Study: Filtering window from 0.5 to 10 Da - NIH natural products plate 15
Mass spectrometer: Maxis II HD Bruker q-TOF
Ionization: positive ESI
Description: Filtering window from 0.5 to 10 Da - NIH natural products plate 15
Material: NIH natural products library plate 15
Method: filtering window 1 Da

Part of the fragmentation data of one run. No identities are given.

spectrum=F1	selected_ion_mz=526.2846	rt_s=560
#Ion m/z	intensity
127.074	66
165.125	74
181.096	75
191.083	56
229.004	55
276.121	999
294.138	50
317.083	63
365.259	86
467.060	54
491.155	42
495.712	45
508.173	36
508.316	41

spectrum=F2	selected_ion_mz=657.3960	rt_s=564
#Ion m/z	intensity
201.164	50
209.191	486
219.174	75
229.158	43
237.186	632
247.169	186
255.197	999
256.201	44
265.180	362
275.164	99
283.191	934
293.175	264
311.186	537
329.195	155

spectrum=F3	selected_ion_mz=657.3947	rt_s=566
#Ion m/z	intensity
201.163	46
209.191	496
219.174	66
237.185	574
247.169	197
251.161	38
255.196	999
256.201	46
265.179	289
275.164	108
283.191	832
293.174	222
311.186	535
329.197	177

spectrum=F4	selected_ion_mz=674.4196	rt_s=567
#Ion m/z	intensity
79.055	49
111.042	49
209.192	58
237.186	36
255.200	78
265.187	86
283.192	287
302.204	40
311.185	523
312.182	39
329.196	141
346.166	32
346.223	999
347.077	44

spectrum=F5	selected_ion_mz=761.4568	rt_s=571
#Ion m/z	intensity
99.081	33
143.085	23
173.130	26
185.133	224
187.079	21
189.128	41
205.126	22
217.123	56
229.123	264
247.133	553
265.144	165
363.216	999
364.221	57
381.224	41

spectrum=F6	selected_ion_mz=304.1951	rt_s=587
#Ion m/z	intensity
83.098	434
102.970	393
117.068	401
123.044	606
133.110	467
134.106	671
135.044	999
137.079	393
145.107	401
159.077	491
173.095	450
210.087	409
245.035	491
251.090	401

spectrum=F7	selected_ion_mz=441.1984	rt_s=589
#Ion m/z	intensity
99.082	33
135.114	36
163.039	53
165.019	688
171.141	36
179.043	80
183.026	76
199.017	62
287.127	169
289.072	37
301.071	999
301.111	34
315.069	34
343.117	39

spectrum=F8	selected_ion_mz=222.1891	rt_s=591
#Ion m/z	intensity
98.059	662
102.974	617
107.079	842
123.113	606
136.956	696
154.124	561
162.941	606
167.826	617
172.126	561
178.122	999
180.944	988
181.032	707
198.961	527
202.114	729

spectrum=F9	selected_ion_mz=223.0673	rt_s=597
#Ion m/z	intensity
73.056	91
127.090	101
134.946	106
149.138	87
177.050	92
177.164	87
182.093	92
183.046	92
200.061	91
202.130	80
207.036	481
209.036	114
211.119	97
223.064	999

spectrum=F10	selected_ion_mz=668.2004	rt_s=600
#Ion m/z	intensity
107.087	87
125.093	97
231.087	102
275.105	118
308.135	89
317.084	240
335.095	999
338.110	71
371.183	53
404.139	81
447.272	75

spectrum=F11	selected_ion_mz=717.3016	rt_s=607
#Ion m/z	intensity
151.076	41
181.086	19
195.066	362
221.082	396
249.077	999
250.078	24
317.138	139
335.128	16
353.139	41
381.133	104
389.159	478
390.162	24
417.154	120
549.209	32

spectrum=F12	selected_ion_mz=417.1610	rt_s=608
#Ion m/z	intensity
178.064	41
180.046	11
195.066	999
196.071	20
206.058	53
221.082	992
222.086	23
249.077	159
339.176	48
389.160	557
390.164	21

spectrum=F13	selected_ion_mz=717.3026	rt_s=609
#Ion m/z	intensity
151.076	48
195.066	322
206.057	27
221.082	308
249.077	999
250.079	22
317.138	146
321.112	17
353.139	49
381.134	82
389.160	478
390.163	22
417.155	108
549.209	32

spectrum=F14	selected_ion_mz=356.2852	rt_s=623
#Ion m/z	intensity
69.068	62
97.099	61
142.160	179
145.104	69
167.151	72
169.162	115
182.117	70
184.172	269
215.054	59
233.225	82
279.223	92
296.251	73
338.260	70
356.281	999

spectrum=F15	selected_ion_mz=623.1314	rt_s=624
#Ion m/z	intensity
151.040	32
257.045	129
275.056	89
287.054	32
303.033	28
315.032	31
329.013	369
347.021	36
531.074	275
549.086	60
559.071	145
563.102	112
591.095	999
592.096	59

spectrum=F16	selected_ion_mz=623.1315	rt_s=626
#Ion m/z	intensity
257.043	122
275.053	117
287.052	40
303.029	45
329.013	399
347.023	37
531.078	267
532.088	25
549.081	32
559.064	153
563.104	96
591.093	999
591.187	34
592.098	36

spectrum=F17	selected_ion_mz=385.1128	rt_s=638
#Ion m/z	intensity
95.049	47
95.086	115
101.068	47
116.986	47
178.160	52
183.111	53
209.836	47
223.012	46
246.999	101
307.096	999
307.141	122
316.213	57
346.224	143
346.721	52

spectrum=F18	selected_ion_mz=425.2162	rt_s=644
#Ion m/z	intensity
109.101	34
127.112	17
135.117	48
153.128	78
171.021	36
177.164	34
199.017	999
213.031	31
239.047	15
267.079	91
309.126	14
321.126	155
389.187	102
407.200	236

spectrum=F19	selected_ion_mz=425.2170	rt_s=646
#Ion m/z	intensity
109.101	40
127.112	24
135.117	58
153.128	68
171.021	44
177.164	47
199.017	999
213.033	28
239.046	15
267.078	105
309.124	27
321.126	192
389.187	129
407.199	305

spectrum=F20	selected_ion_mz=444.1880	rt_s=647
#Ion m/z	intensity
109.102	134
171.019	113
179.029	117
199.017	999
201.012	396
207.178	124
227.171	170
301.141	130
321.130	288
323.119	113
382.120	155
407.202	517
409.181	288
409.210	264

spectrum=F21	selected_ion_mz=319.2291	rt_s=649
#Ion m/z	intensity
84.960	359
85.101	196
89.061	342
107.050	185
162.977	999
163.001	204
179.001	218
180.984	745
181.996	193
198.995	398
210.972	210
240.987	803
266.852	188
291.100	806

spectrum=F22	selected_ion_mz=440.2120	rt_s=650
#Ion m/z	intensity
284.094	106
294.074	205
296.091	217
298.065	82
312.085	638
326.097	71
334.110	129
352.152	289
353.149	59
364.145	53
384.141	999
385.144	46
406.197	134
440.207	140

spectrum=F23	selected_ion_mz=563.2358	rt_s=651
#Ion m/z	intensity
107.986	48
137.974	65
177.054	283
193.050	60
201.128	70
217.117	54
229.051	999
245.116	962
261.123	48
265.154	39
271.133	48
283.097	256
357.002	50
490.151	51

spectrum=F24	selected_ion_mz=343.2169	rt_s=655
#Ion m/z	intensity
97.102	34
111.117	31
115.040	71
121.102	33
191.181	70
201.165	37
209.190	483
219.174	47
237.186	241
247.168	52
255.196	414
265.180	122
269.211	999
297.207	112

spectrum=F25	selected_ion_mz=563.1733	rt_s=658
#Ion m/z	intensity
97.027	54
101.030	70
145.107	50
147.084	52
293.076	192
303.107	58
360.205	44
362.908	39
411.093	66
417.291	51
432.377	55
441.132	56
513.116	110
563.169	999

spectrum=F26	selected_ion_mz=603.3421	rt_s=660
#Ion m/z	intensity
120.134	54
167.072	35
185.039	18
196.139	40
203.051	105
243.072	50
441.290	316
442.296	21
465.181	27
505.063	28
567.093	18
603.337	999

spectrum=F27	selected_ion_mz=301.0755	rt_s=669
#Ion m/z	intensity
47.000	15
69.073	17
94.010	21
150.952	20
165.017	999
165.090	17
166.018	30
183.027	118
184.029	36
189.167	23
228.983	16
229.054	73
283.100	21
301.072	265

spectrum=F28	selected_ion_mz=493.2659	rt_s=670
#Ion m/z	intensity
65.049	32
86.910	43
161.142	32
164.036	30
165.019	429
179.042	37
183.028	38
191.039	34
212.902	32
270.963	30
285.076	119
301.071	999
315.679	40
326.098	30

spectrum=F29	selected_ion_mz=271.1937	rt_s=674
#Ion m/z	intensity
81.072	45
98.059	42
123.119	172
136.092	53
151.116	93
169.123	999
183.178	40
191.055	35
193.080	32
225.220	45
251.102	35
253.078	47
254.212	45
271.192	92

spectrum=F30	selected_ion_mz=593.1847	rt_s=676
#Ion m/z	intensity
201.089	106
213.059	84
226.035	93
247.168	93
254.025	78
285.213	69
291.060	95
293.077	851
294.074	202
311.084	117
323.091	999
463.232	76
489.280	102
512.403	69

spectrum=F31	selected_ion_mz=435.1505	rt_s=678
#Ion m/z	intensity
177.056	42
187.075	18
191.070	22
215.069	42
219.066	227
229.048	75
243.065	138
244.073	102
257.083	24
389.135	15
393.093	16
407.148	163
417.130	16
435.144	999

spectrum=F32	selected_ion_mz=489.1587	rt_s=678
#Ion m/z	intensity
127.079	12
195.238	11
213.052	100
214.060	999
215.067	121
269.078	50
283.054	86
283.097	15
297.075	87
298.087	36
299.092	20
330.071	39
457.116	59
489.152	643

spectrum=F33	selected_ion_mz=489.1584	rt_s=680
#Ion m/z	intensity
112.035	29
127.099	33
146.886	27
174.182	36
213.053	151
214.060	999
215.068	173
239.241	25
243.103	29
269.225	25
283.059	142
297.074	72
299.085	43
360.654	29

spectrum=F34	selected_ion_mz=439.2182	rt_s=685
#Ion m/z	intensity
137.060	260
151.039	63
151.076	143
163.040	428
203.107	461
205.123	999
219.103	160
233.081	212
247.098	130
315.049	64
315.085	126
355.157	62
371.149	403
383.149	469

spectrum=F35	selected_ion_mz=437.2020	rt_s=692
#Ion m/z	intensity
81.072	125
133.978	133
145.107	117
201.047	94
205.092	139
262.049	98
283.118	125
297.081	826
350.131	107
353.140	235
354.145	96
369.133	96
381.091	119
381.133	999

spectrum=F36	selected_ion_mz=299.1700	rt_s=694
#Ion m/z	intensity
187.040	27
201.056	52
225.093	12
243.103	496
244.104	20
257.118	348
258.120	13
299.166	999

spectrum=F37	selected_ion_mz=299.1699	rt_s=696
#Ion m/z	intensity
187.040	44
201.056	99
201.085	13
215.107	32
225.091	17
243.103	999
244.106	32
257.118	710
258.122	24

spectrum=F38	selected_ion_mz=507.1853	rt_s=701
#Ion m/z	intensity
52.930	59
109.096	53
125.090	63
127.072	89
199.031	56
246.996	55
255.097	59
265.083	999
299.050	91
315.064	128
328.324	55
330.919	75
405.208	100
466.262	48

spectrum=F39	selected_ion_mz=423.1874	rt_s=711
#Ion m/z	intensity
81.065	77
109.102	91
165.018	340
165.037	103
207.073	295
219.065	175
231.068	264
287.128	999
301.072	655
343.107	74
355.119	83
367.115	107
368.146	394
423.181	955

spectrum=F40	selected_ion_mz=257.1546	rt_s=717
#Ion m/z	intensity
67.923	697
85.099	523
101.950	534
138.973	592
178.946	569
178.992	639
179.961	337
185.096	430
208.970	999
219.976	627
225.184	616
229.106	500
229.930	360
251.149	651

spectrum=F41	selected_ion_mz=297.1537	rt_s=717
#Ion m/z	intensity
213.091	5
223.076	36
226.063	8
237.091	7
241.087	339
242.089	9
255.102	267
256.105	7
297.150	999

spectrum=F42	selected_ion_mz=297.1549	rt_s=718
#Ion m/z	intensity
223.076	88
237.092	21
241.087	999
242.089	33
255.102	812
256.104	22

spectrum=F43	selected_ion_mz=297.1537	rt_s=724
#Ion m/z	intensity
109.108	47
113.095	45
145.078	52
163.042	321
207.132	46
215.959	45
223.075	110
236.974	42
239.207	44
241.086	999
241.116	137
255.105	348
257.151	153
279.230	69

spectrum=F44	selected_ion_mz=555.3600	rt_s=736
#Ion m/z	intensity
135.081	123
163.076	124
163.147	181
173.135	142
181.085	84
181.157	92
187.149	250
191.145	82
205.159	183
209.153	83
215.144	128
233.154	674
251.164	999
269.174	78

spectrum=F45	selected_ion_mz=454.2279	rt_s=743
#Ion m/z	intensity
69.035	23
201.786	28
232.022	24
282.068	37
294.074	37
296.095	110
312.089	32
327.106	31
336.136	35
338.154	24
366.128	46
370.024	24
398.160	999
435.018	23

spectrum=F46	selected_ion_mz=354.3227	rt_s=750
#Ion m/z	intensity
75.029	495
99.060	449
107.054	218
111.063	260
113.078	603
117.075	203
127.091	218
131.088	216
205.163	170
295.281	480
313.294	864
331.300	999
332.308	176
354.319	427

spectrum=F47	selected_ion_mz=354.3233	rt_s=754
#Ion m/z	intensity
85.045	118
95.018	133
99.062	255
113.079	184
117.074	161
121.069	104
129.074	184
131.090	96
141.112	94
295.281	443
313.293	538
314.300	210
331.300	999
332.304	129

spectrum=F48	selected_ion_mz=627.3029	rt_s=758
#Ion m/z	intensity
241.087	64
255.102	60
257.115	36
295.132	130
297.148	61
315.153	238
315.204	40
493.165	47
549.228	139
591.270	460
592.274	46
592.308	36
609.290	58
627.294	999

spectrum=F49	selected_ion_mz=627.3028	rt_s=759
#Ion m/z	intensity
241.085	34
255.105	49
273.111	28
295.133	80
297.154	16
309.152	36
315.162	54
493.164	25
523.206	16
549.222	160
591.276	352
592.274	33
609.278	21
627.294	999

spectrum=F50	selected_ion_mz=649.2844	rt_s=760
#Ion m/z	intensity
156.112	792
279.228	792
337.135	775
367.314	913
389.868	913
619.024	655
625.381	534
644.631	999

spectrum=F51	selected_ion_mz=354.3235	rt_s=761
#Ion m/z	intensity
89.044	85
99.065	94
107.053	67
111.064	66
113.077	118
117.075	155
127.093	52
129.078	81
131.090	125
295.282	129
313.292	511
314.296	59
331.303	999
349.320	63

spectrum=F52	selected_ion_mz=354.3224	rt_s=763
#Ion m/z	intensity
75.026	276
77.008	103
89.043	160
93.037	71
99.062	284
111.060	71
113.076	83
117.083	184
131.089	312
285.257	71
295.284	97
313.293	615
331.304	999
349.319	71

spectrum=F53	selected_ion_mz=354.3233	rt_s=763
#Ion m/z	intensity
77.004	251
89.042	178
93.037	129
99.062	438
99.080	158
101.042	227
113.078	176
117.073	395
131.089	305
135.084	154
145.103	208
295.278	292
313.290	707
331.302	999

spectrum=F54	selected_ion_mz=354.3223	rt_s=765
#Ion m/z	intensity
75.027	146
77.007	138
79.020	129
99.062	104
101.041	106
111.061	142
113.077	182
117.074	241
131.090	85
295.281	125
313.293	895
331.303	999
349.306	86
354.319	273

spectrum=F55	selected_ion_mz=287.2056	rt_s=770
#Ion m/z	intensity
103.054	136
117.069	55
131.050	738
133.063	114
135.043	460
136.057	53
145.066	168
159.081	159
161.061	999
173.093	55
175.075	104
187.110	104
189.129	73
257.184	76

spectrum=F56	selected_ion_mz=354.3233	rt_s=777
#Ion m/z	intensity
75.025	81
111.063	156
113.078	270
117.076	217
127.096	129
131.089	167
147.080	94
295.285	384
303.180	92
313.291	752
313.325	125
331.301	999
331.339	113
332.310	163

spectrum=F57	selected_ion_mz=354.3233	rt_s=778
#Ion m/z	intensity
61.014	83
77.005	88
93.035	70
95.021	67
99.063	309
101.042	216
113.079	88
117.073	154
131.086	208
147.078	112
295.285	349
313.294	538
331.302	999
354.321	229

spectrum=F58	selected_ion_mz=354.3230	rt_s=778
#Ion m/z	intensity
75.029	244
79.023	115
93.040	154
99.064	193
101.046	123
111.063	125
113.080	194
117.073	281
127.094	134
131.093	106
147.085	128
295.278	175
313.290	561
331.302	999

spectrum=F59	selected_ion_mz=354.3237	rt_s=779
#Ion m/z	intensity
61.012	300
95.017	121
99.064	297
101.041	208
103.054	78
113.079	279
117.074	370
127.094	84
131.088	402
143.091	78
147.081	85
295.279	381
313.290	695
331.301	999

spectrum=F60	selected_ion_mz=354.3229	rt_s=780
#Ion m/z	intensity
61.017	137
75.026	95
97.101	106
99.060	138
113.077	119
117.072	311
121.067	133
129.072	191
131.089	173
147.086	152
295.282	378
313.291	814
331.306	999
332.303	96

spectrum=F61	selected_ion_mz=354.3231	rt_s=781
#Ion m/z	intensity
89.041	76
95.017	175
97.047	61
99.063	270
101.041	184
113.078	284
117.073	249
131.085	172
147.084	57
149.100	65
295.281	299
313.294	712
331.305	999
354.320	220

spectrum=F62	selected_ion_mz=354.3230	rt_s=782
#Ion m/z	intensity
61.012	102
75.028	89
93.034	81
99.063	164
113.077	162
117.073	147
129.075	88
131.087	348
149.103	81
267.256	78
295.282	209
313.291	539
331.304	999
332.305	82

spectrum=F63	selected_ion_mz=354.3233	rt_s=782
#Ion m/z	intensity
61.011	88
75.026	141
93.041	79
99.059	84
101.040	120
103.058	189
111.061	108
113.077	220
117.075	181
131.089	349
141.113	101
295.278	281
313.293	813
331.300	999

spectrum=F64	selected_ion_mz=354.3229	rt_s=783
#Ion m/z	intensity
61.011	158
89.044	174
97.048	115
99.063	263
101.038	161
107.052	87
113.076	157
117.078	195
131.090	355
147.090	101
154.105	96
295.285	185
313.292	499
331.303	999

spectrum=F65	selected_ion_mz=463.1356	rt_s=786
#Ion m/z	intensity
149.043	112
167.055	49
207.033	126
223.065	999
225.046	429
266.997	31
281.051	248
285.007	59
297.075	117
299.062	764
355.068	491
356.073	42
359.023	56
371.096	83

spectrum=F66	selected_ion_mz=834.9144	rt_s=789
#Ion m/z	intensity
256.292	46
352.153	999
353.155	278
353.229	48
374.143	114
377.908	55
378.074	53
408.214	649
409.215	216
409.262	54
430.194	492
785.300	42
797.322	44
815.349	43

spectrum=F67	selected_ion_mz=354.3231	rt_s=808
#Ion m/z	intensity
77.005	171
79.020	96
97.049	105
99.062	132
113.078	305
117.076	195
129.073	127
131.091	111
147.083	104
149.096	124
295.280	199
313.292	622
331.303	999
354.319	242

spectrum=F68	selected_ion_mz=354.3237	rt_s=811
#Ion m/z	intensity
77.006	200
93.037	105
99.062	184
101.042	135
103.058	111
113.079	260
117.075	202
129.073	110
131.090	313
145.105	89
295.279	121
313.293	535
331.303	999
354.320	122

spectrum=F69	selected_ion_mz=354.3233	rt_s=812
#Ion m/z	intensity
61.011	91
77.005	117
99.062	275
101.041	233
113.077	224
117.076	156
121.070	192
127.095	147
131.088	260
145.107	100
147.082	121
295.278	350
313.292	721
331.302	999

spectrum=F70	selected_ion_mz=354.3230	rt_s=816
#Ion m/z	intensity
77.004	150
89.041	142
95.016	124
99.062	307
103.059	115
107.051	106
113.078	225
117.073	289
131.090	417
147.083	127
295.284	340
313.290	800
331.299	999
332.306	171

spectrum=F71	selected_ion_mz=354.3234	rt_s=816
#Ion m/z	intensity
61.011	85
75.028	165
97.101	87
101.042	92
113.078	89
117.072	118
129.073	93
131.090	240
149.101	105
295.283	266
313.293	365
331.302	999
349.308	92
354.320	319

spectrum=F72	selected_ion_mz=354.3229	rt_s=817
#Ion m/z	intensity
77.007	91
85.051	90
95.016	97
99.062	289
111.119	101
113.079	437
117.073	236
121.070	121
127.095	98
147.084	94
295.280	164
313.292	922
331.303	999
354.318	333

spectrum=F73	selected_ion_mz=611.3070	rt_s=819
#Ion m/z	intensity
95.086	23
227.117	36
241.085	21
243.090	28
255.105	60
283.128	39
295.133	24
311.163	47
495.181	63
537.226	504
551.249	75
553.242	26
593.291	208
611.298	999

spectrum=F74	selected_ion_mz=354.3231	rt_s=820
#Ion m/z	intensity
77.005	101
97.102	104
99.062	363
113.078	154
117.074	166
127.095	163
129.073	100
131.090	296
295.283	169
313.292	490
313.324	101
331.302	999
332.299	91
354.319	315

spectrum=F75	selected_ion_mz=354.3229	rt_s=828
#Ion m/z	intensity
61.011	129
75.027	223
77.005	148
99.064	220
101.042	140
113.079	347
117.073	259
129.073	220
131.089	348
149.096	174
295.280	365
313.290	999
331.301	932
354.319	539

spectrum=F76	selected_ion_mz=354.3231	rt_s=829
#Ion m/z	intensity
75.027	155
79.021	130
85.047	96
89.042	117
99.064	343
101.041	156
113.078	255
117.071	275
127.094	80
131.088	156
295.281	451
313.293	587
331.303	999
354.318	227

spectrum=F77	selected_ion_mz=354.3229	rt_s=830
#Ion m/z	intensity
75.027	82
77.004	141
79.021	101
99.063	196
103.058	72
113.078	313
117.073	243
129.072	90
131.088	277
295.286	152
313.290	549
331.302	999
332.302	74
354.319	228

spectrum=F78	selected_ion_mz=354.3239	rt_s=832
#Ion m/z	intensity
75.026	114
89.040	126
99.063	233
113.079	147
117.073	233
127.096	108
129.076	129
131.090	251
145.107	100
149.099	122
295.282	336
313.291	713
331.302	999
354.319	216

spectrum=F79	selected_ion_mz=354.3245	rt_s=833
#Ion m/z	intensity
77.008	174
99.063	138
101.041	79
111.125	84
113.079	183
117.073	170
131.090	152
147.082	90
295.278	210
313.293	596
314.294	92
319.293	91
331.302	999
332.307	77

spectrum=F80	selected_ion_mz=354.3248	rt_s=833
#Ion m/z	intensity
75.028	164
77.008	138
85.046	83
95.016	212
99.063	177
101.043	92
113.078	174
117.073	170
131.087	218
147.083	133
295.281	284
313.291	826
331.301	999
349.316	98

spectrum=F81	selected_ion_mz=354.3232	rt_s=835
#Ion m/z	intensity
77.005	227
79.023	131
89.041	119
97.099	126
99.062	231
101.042	114
113.077	306
117.073	302
131.087	333
147.084	121
295.283	205
313.294	690
331.303	999
354.321	317

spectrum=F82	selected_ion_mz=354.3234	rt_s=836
#Ion m/z	intensity
77.006	128
95.015	119
99.063	398
101.042	121
113.080	271
117.076	317
127.092	118
131.090	370
147.083	154
295.282	372
313.291	831
331.302	999
349.319	117
354.319	280

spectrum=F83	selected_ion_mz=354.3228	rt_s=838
#Ion m/z	intensity
61.011	124
77.006	137
95.018	122
99.063	313
111.061	81
113.078	252
117.075	314
131.089	266
141.115	96
149.101	86
295.279	226
313.292	859
331.301	999
349.312	89

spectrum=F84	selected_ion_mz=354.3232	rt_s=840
#Ion m/z	intensity
75.027	85
77.007	207
79.021	86
97.046	83
99.062	136
101.043	88
113.077	267
117.073	225
131.093	284
145.104	110
295.282	338
313.290	551
331.302	999
331.355	64

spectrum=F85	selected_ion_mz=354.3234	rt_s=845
#Ion m/z	intensity
75.028	92
77.006	177
85.047	82
99.063	412
101.039	96
113.079	208
117.072	238
127.094	109
129.075	75
131.091	273
295.282	267
313.291	571
331.302	999
332.300	86

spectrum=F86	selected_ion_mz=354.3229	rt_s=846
#Ion m/z	intensity
61.015	138
75.026	157
77.005	264
79.021	98
95.017	102
99.063	335
113.078	260
117.073	196
127.093	83
131.089	281
295.282	279
313.291	616
331.302	999
354.319	305

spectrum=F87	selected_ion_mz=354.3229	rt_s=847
#Ion m/z	intensity
75.027	86
77.007	85
79.021	130
85.047	85
99.064	236
101.041	101
113.078	162
117.073	198
131.088	230
135.082	77
295.288	158
313.292	579
331.304	999
354.322	199

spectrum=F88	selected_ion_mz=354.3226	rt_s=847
#Ion m/z	intensity
75.026	106
77.007	109
79.021	88
89.043	115
99.061	149
101.043	121
113.076	129
117.072	277
131.090	228
295.284	189
313.290	496
331.302	999
349.318	98
354.319	301

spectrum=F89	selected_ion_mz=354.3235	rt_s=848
#Ion m/z	intensity
75.029	75
89.042	93
97.049	134
97.104	108
99.062	239
101.043	82
113.080	211
117.074	256
131.089	407
295.283	209
313.292	436
314.294	72
331.301	999
349.319	85

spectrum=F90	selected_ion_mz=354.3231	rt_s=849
#Ion m/z	intensity
61.013	72
75.028	126
77.006	104
87.026	69
99.062	109
101.043	75
107.054	76
113.079	264
117.074	303
131.088	238
295.281	246
313.291	756
331.302	999
354.320	242

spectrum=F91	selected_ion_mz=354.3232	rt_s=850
#Ion m/z	intensity
75.027	65
79.023	66
99.062	274
107.052	72
113.078	146
117.073	222
129.075	68
131.090	123
135.083	90
147.085	86
295.282	150
313.291	715
331.304	999
354.322	274
